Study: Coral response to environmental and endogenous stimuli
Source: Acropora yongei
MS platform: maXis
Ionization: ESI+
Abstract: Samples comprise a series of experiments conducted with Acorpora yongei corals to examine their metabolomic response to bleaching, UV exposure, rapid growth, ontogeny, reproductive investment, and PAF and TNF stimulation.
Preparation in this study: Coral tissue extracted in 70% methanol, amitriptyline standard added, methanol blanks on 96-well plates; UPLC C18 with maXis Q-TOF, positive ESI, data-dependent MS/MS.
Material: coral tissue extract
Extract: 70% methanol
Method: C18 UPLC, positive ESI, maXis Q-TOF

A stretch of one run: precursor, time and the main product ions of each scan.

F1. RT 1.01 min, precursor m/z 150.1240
91.054 11
91.901 6
106.066 21
107.071 9
113.964 9
115.057 11
116.930 11
118.069 9
119.069 10
120.082 9
121.031 8
121.081 10
134.096 48
134.123 11
134.944 12
135.105 100
136.024 6
136.110 20
136.170 9
137.019 9
137.110 8
150.126 29

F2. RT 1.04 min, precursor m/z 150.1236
105.071 11
106.071 13
107.073 8
120.082 43
121.083 12
133.906 7
134.097 40
135.104 100
136.108 48

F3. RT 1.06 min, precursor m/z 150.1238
108.075 4
115.053 8
120.083 21
121.090 5
122.018 7
122.099 10
134.097 21
135.105 100
136.079 6
136.111 12
136.840 5
148.095 6

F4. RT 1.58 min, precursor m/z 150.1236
91.060 17
93.051 14
94.079 22
101.848 10
104.009 14
105.069 10
106.061 4
107.071 13
110.911 17
116.932 16
120.080 46
122.018 15
122.102 13
134.099 58
135.105 100
135.977 5
136.108 15
138.032 10
139.956 10
146.098 17

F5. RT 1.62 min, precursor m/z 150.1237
90.904 8
91.054 9
94.067 8
105.075 6
106.067 9
110.059 5
119.077 9
120.082 20
121.026 8
134.098 78
134.942 10
135.105 100
136.110 24

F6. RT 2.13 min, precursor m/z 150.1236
91.056 7
95.086 8
98.997 8
108.077 7
117.074 9
118.064 9
120.081 20
121.086 8
134.096 66
134.940 10
135.105 100
136.108 15
136.938 5
140.944 6
148.114 9

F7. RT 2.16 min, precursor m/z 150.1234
93.072 9
100.950 11
103.057 13
106.067 14
107.071 12
115.970 15
116.933 11
119.070 10
120.081 57
121.088 15
132.077 10
133.980 15
134.097 96
135.104 100
136.109 40
137.110 14
148.114 12

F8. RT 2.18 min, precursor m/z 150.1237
107.070 13
113.966 10
116.931 11
120.081 39
121.086 14
134.096 64
134.944 10
135.105 100
136.110 20

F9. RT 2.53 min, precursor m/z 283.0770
101.949 17
119.042 18
124.084 16
125.097 16
130.999 11
134.944 16
136.062 100
137.059 17
138.121 9
148.990 13
154.941 16
167.093 17
168.881 12
170.210 13
170.964 6
171.209 5
183.025 12
185.917 13
189.002 12
191.935 5
204.050 13
211.092 20
225.110 11
229.964 18
242.947 14
244.921 7
248.949 11
252.883 15
260.976 13
262.928 13

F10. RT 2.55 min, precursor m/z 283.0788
93.074 8
94.038 9
105.038 7
107.088 9
115.076 7
119.038 20
120.036 10
136.062 100
137.070 9
147.002 7
162.987 8
177.081 8
179.931 8
182.904 7
201.924 6
223.214 8
225.106 10
227.892 11
229.997 12
236.908 8
238.888 10
241.080 10
244.918 10
249.904 9
260.908 9
267.032 11
267.256 7
269.088 11
269.914 11

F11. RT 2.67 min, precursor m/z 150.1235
90.978 6
93.074 6
94.079 5
105.075 7
106.062 6
118.065 13
119.071 6
120.081 38
122.018 8
122.099 9
132.083 6
134.099 24
134.939 7
135.106 100
135.141 7
136.105 29
137.000 5
138.957 8
139.004 8
147.973 6

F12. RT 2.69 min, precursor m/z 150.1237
90.976 9
92.921 11
102.037 8
104.009 8
105.059 7
106.061 7
107.074 15
108.081 10
110.009 9
110.997 6
116.937 10
118.071 7
120.082 30
122.939 6
130.049 9
132.086 7
134.098 58
135.105 100
135.141 10
135.970 10
136.111 19
136.147 6
137.021 6
137.112 7

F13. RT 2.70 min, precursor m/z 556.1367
134.030 9
136.063 100
137.066 9
138.046 5
138.069 11
161.042 10
207.078 10
216.089 7
225.094 25
244.880 6
283.105 10
314.132 8
336.823 5
341.356 7
341.816 15
360.056 7
371.236 8
379.926 4
383.199 10
394.884 5
447.817 8
513.965 9
521.786 7
530.299 9
539.130 7

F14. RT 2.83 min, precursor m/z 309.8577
129.102 100
130.101 14
133.968 18
145.102 14
148.066 13
155.991 14
168.104 13
180.027 14
185.166 32
186.098 16
199.181 25
201.048 14
204.904 15
210.142 16
214.133 17
216.112 16
220.030 20
222.950 13
223.146 16
226.154 17
230.934 16
234.129 16
240.175 18
246.910 14
247.056 16
248.993 15
250.162 16
256.163 16
257.196 14
258.215 16
260.931 15
266.951 17
276.909 14
278.948 14
294.915 14
301.675 14

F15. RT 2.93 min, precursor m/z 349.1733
102.053 60
120.087 85
129.108 74
134.947 71
139.114 81
143.989 55
151.098 58
156.083 73
170.000 71
170.052 60
172.929 89
195.876 51
199.109 85
209.946 60
213.165 36
222.938 63
225.110 59
239.021 67
242.991 88
245.881 88
254.068 79
257.924 56
257.991 86
260.921 74
267.293 44
269.925 89
273.145 58
278.905 49
284.150 85
284.872 68
287.903 71
292.858 67
308.888 71
309.861 100
326.109 56
339.212 79

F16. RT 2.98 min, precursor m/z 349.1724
117.053 53
136.080 71
138.069 88
143.999 74
165.049 96
172.012 61
199.036 60
201.941 86
206.117 47
211.917 71
215.008 56
223.028 45
240.898 56
243.115 64
255.145 60
256.061 100
263.881 29
266.087 20
270.033 74
291.898 69
328.194 59
328.262 49
337.876 80

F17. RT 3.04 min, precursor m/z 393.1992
98.060 64
139.077 52
145.099 66
149.022 84
153.052 81
155.038 65
162.921 54
167.006 59
172.968 65
177.057 63
179.105 54
184.950 60
194.966 65
196.115 55
204.953 81
215.078 93
226.869 100
227.151 60
239.014 67
257.151 57
259.063 52
269.055 58
273.063 58
273.155 51
273.849 58
294.184 71
295.195 57
296.157 55
301.071 51
309.181 53
323.946 71
330.136 51
335.196 86
339.414 65
346.838 53
367.381 59

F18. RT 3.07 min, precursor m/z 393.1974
120.087 63
131.047 50
141.065 100
153.054 48
158.993 48
159.025 71
175.113 66
190.024 40
191.040 32
191.117 69
229.108 74
232.112 40
239.064 20
252.915 42
258.887 69
258.929 46
274.845 47
279.137 47
281.016 82
293.925 56
294.830 34
298.858 69
308.153 53
310.888 60
312.916 48
316.868 79
318.844 27
319.818 77
322.225 56
329.847 36
342.991 29
364.241 61
365.195 41
368.355 84
368.889 46

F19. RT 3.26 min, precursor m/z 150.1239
91.056 6
93.067 6
94.065 5
95.070 8
105.069 6
106.064 12
110.097 7
115.053 6
117.057 6
118.062 6
120.080 27
121.085 7
134.097 39
135.105 100
135.173 6
136.111 19

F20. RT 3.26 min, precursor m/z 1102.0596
172.061 21
181.084 100
182.091 17
182.954 13
247.090 13
271.109 10
295.116 15
296.102 6
312.135 12
337.287 21
340.162 14
364.104 13
365.198 13
448.187 7
876.094 14
897.894 5
939.793 18
943.998 49
944.986 13
945.488 8
982.810 8
992.178 11

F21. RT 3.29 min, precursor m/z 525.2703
98.001 60
159.076 64
161.085 49
193.017 60
201.124 77
209.076 56
211.092 62
225.122 75
235.025 71
249.140 53
259.986 58
271.067 53
279.174 73
279.703 56
284.879 57
305.253 51
305.932 81
341.841 70
344.884 53
347.824 86
350.435 69
354.849 78
360.411 66
377.053 82
394.852 55
397.856 53
412.941 48
416.191 56
422.712 56
433.961 100
462.396 49
462.935 81
464.130 57
465.744 48
475.063 65
506.807 64

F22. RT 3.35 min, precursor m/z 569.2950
142.071 82
169.137 68
182.084 63
183.057 58
184.071 69
195.083 83
213.054 52
221.050 62
223.096 56
233.119 69
239.153 90
251.057 56
268.126 58
307.145 47
313.152 79
317.013 65
323.151 44
323.212 43
339.143 48
349.214 100
362.011 49
366.009 48
367.416 53
387.880 58
397.201 58
413.261 94
419.429 79
426.913 70
457.811 65
459.785 47
485.307 80
508.834 64
510.218 73
535.338 62
566.790 86
567.311 43

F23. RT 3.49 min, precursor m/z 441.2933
116.071 49
185.165 100
186.168 8
213.161 47
214.164 12
229.157 16
230.159 5

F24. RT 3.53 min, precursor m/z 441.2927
104.104 16
116.068 41
119.090 17
153.091 18
162.957 21
170.091 19
178.953 16
181.097 15
185.165 88
186.168 20
199.184 16
201.076 18
203.142 22
213.159 100
227.166 17
229.151 23
230.169 15
231.109 21
234.986 20
258.170 17
265.101 15
267.118 17
290.937 21
295.123 15
295.154 19
297.110 19
317.874 17
322.132 17
328.154 19
337.883 20
351.240 20
360.823 15
362.034 24
393.189 16
439.239 31
441.288 21

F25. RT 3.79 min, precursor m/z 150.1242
91.052 4
106.066 6
107.071 5
108.087 4
116.932 4
118.065 4
119.071 4
120.082 12
134.098 54
135.105 100
136.108 29
137.108 4
150.127 15

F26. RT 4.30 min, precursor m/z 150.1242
91.053 7
92.053 4
114.952 4
120.081 25
134.097 46
135.105 100
136.108 10
137.112 4

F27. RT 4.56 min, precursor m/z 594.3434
104.108 64
132.104 56
133.087 10
135.078 9
178.104 11
184.071 9
193.087 9
195.111 12
211.089 11
264.130 10
265.145 12
279.111 9
289.858 9
301.144 11
315.011 10
324.989 11
339.128 10
390.845 10
391.203 10
391.936 10
394.307 9
395.775 10
433.016 9
459.815 10
486.153 10
509.189 9
558.341 45
559.348 14
560.345 10
573.190 9
575.069 9
576.229 9
576.351 100
577.362 42
578.357 33
580.537 10

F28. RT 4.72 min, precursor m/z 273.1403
105.068 97
107.088 61
113.985 40
145.098 53
149.070 48
154.995 42
157.084 40
190.125 40
192.101 42
194.094 46
194.197 41
204.127 45
222.136 74
228.175 42
231.143 73
235.040 40
235.127 76
244.130 100
253.139 73
254.206 55
271.196 58

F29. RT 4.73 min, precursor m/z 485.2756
123.115 25
149.019 28
157.091 34
158.970 36
171.115 35
181.086 31
216.080 30
222.089 34
223.097 27
223.988 25
233.122 34
271.870 32
301.216 26
303.826 27
312.117 28
327.080 44
331.113 29
337.255 34
353.156 31
381.813 32
383.249 29
383.362 28
394.188 28
395.105 29
401.029 37
406.961 26
412.280 100
413.172 40
419.205 27
427.208 29
430.293 27
432.317 29
447.189 34
470.286 30
482.279 34
483.279 51

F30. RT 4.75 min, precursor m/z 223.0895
93.034 16
94.036 18
97.948 15
97.971 17
98.977 15
101.952 26
104.961 11
105.069 12
111.078 15
116.933 13
119.022 10
119.959 16
120.954 15
121.027 53
122.035 17
122.947 16
124.086 11
129.002 14
129.068 19
134.944 15
135.945 11
140.960 14
149.026 100
150.036 17
151.030 19
151.064 14
152.956 12
158.971 12
161.138 13
165.018 12
168.948 14
174.874 12
174.987 18
182.062 14
192.940 13
194.992 12

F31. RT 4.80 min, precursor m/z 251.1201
97.992 18
99.985 15
106.977 17
111.081 18
112.926 19
115.960 21
116.935 15
118.002 12
121.028 100
121.046 23
122.036 13
122.071 21
123.031 17
134.942 20
135.078 19
136.872 15
149.059 70
149.155 5
150.063 33
153.027 17
154.954 17
155.072 14
159.121 9
165.062 18
181.918 23
185.017 14
191.921 24
198.930 17
203.060 17
205.133 18
210.154 14
213.877 12
232.172 11
234.934 12
235.939 14

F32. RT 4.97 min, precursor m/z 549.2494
119.951 54
123.047 85
129.059 62
158.965 76
179.070 77
179.958 85
184.076 70
192.948 76
197.047 62
255.052 61
255.959 70
259.095 65
267.162 68
280.909 54
301.175 55
324.143 65
340.122 62
353.107 54
353.163 100
355.891 57
358.113 70
358.166 66
364.081 80
364.161 68
369.157 57
388.660 93
405.229 55
409.185 59
414.986 63
438.354 74
439.143 89
440.169 65
465.911 69
480.849 55
493.314 61
547.267 73

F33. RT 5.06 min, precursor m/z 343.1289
100.021 16
107.965 14
109.066 19
123.082 12
135.083 16
137.056 18
153.981 19
165.085 16
171.006 12
197.086 16
199.235 10
215.098 12
219.172 14
228.049 15
234.897 17
235.141 14
240.096 11
240.234 100
240.839 10
241.234 24
242.237 19
248.136 12
250.002 18
262.120 16
265.130 18
269.196 10
278.848 13
284.859 15
287.131 11
290.896 13
291.898 17
293.059 11
299.175 11
324.218 11
341.172 16
341.227 12

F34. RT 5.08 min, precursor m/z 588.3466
129.102 8
132.991 9
181.086 7
184.074 100
185.078 10
186.077 10
209.070 9
213.156 7
216.062 8
222.086 7
251.120 6
258.114 7
287.191 7
293.072 6
305.194 8
319.199 5
331.149 8
333.089 7
342.880 6
354.230 6
371.217 8
375.138 7
382.151 8
382.867 9
387.797 6
403.276 5
405.093 6
405.299 17
406.331 8
415.213 7
418.288 9
460.203 8
464.821 8
476.790 7
489.273 9
533.360 5

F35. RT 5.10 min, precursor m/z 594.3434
98.060 67
102.061 65
104.108 100
117.057 72
136.123 52
137.098 53
149.104 60
181.022 58
185.098 57
197.081 65
205.098 57
218.121 55
223.108 59
251.126 55
256.918 63
293.147 58
305.204 92
305.227 87
311.119 51
334.173 53
349.009 50
349.195 57
363.144 51
379.115 54
380.247 52
383.187 61
421.330 63
447.168 54
450.271 52
461.160 57
479.245 63
496.134 60
535.214 64
576.356 73
592.263 58
592.331 59

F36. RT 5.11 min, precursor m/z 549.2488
111.049 28
140.146 26
159.113 31
163.076 31
185.088 32
196.118 27
233.128 34
259.082 31
262.157 30
263.089 30
293.185 32
315.159 27
316.014 35
317.172 26
333.209 31
337.195 26
342.740 33
343.119 28
351.214 48
355.212 41
359.044 54
373.179 30
380.193 26
387.218 34
403.848 36
408.826 27
430.279 28
431.233 27
454.224 27
456.207 38
461.245 31
463.217 28
465.246 28
474.256 33
517.096 27
547.250 100

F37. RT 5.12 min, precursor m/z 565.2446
117.008 19
121.101 16
135.083 18
139.117 15
141.017 16
191.112 17
195.107 16
234.120 15
241.142 20
260.093 19
261.098 17
309.124 16
323.151 15
333.144 16
340.126 15
370.773 15
374.407 18
377.424 19
392.858 17
400.241 19
409.138 19
411.172 16
419.243 20
431.961 14
439.158 100
440.164 59
441.157 15
448.820 17
481.188 15
505.124 15
505.261 15
522.309 16
547.298 14
563.278 23
563.346 16
563.389 18

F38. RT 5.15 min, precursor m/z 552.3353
104.109 53
107.967 14
116.071 13
121.102 14
132.104 21
159.053 11
163.079 10
177.123 14
179.100 10
180.118 11
184.072 19
232.943 12
236.040 13
236.168 12
249.103 10
263.128 12
271.087 10
282.908 13
291.192 11
292.122 11
305.146 12
329.042 13
335.145 12
360.196 10
364.211 10
370.022 11
371.885 11
375.224 11
424.954 11
432.859 10
435.339 11
534.345 100
534.460 12
535.350 11
549.260 13
550.273 16

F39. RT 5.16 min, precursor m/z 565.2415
104.108 6
120.091 6
163.079 5
165.096 6
195.141 6
222.116 6
236.150 6
237.117 6
242.033 5
255.180 6
259.086 7
295.148 7
331.108 9
344.105 6
347.224 5
356.106 5
357.121 8
374.130 6
381.192 6
409.161 10
410.160 6
416.362 7
419.161 6
425.352 6
427.179 6
436.411 6
439.159 100
439.234 5
440.156 25
441.173 57
442.176 15
501.312 5
547.262 6
549.265 8
563.243 5
563.427 6

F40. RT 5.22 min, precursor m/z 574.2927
104.108 7
108.054 9
153.094 6
184.075 100
185.078 12
207.063 7
237.123 9
240.098 6
251.126 8
258.103 6
263.968 8
293.137 6
297.140 6
305.152 6
321.136 7
327.190 6
344.156 7
362.143 6
375.990 7
388.146 8
389.060 6
393.102 9
395.208 6
396.463 9
398.864 11
407.315 6
417.178 7
445.533 8
448.197 8
449.212 6
457.181 8
459.260 7
516.227 8
560.345 8
560.380 8
571.304 9
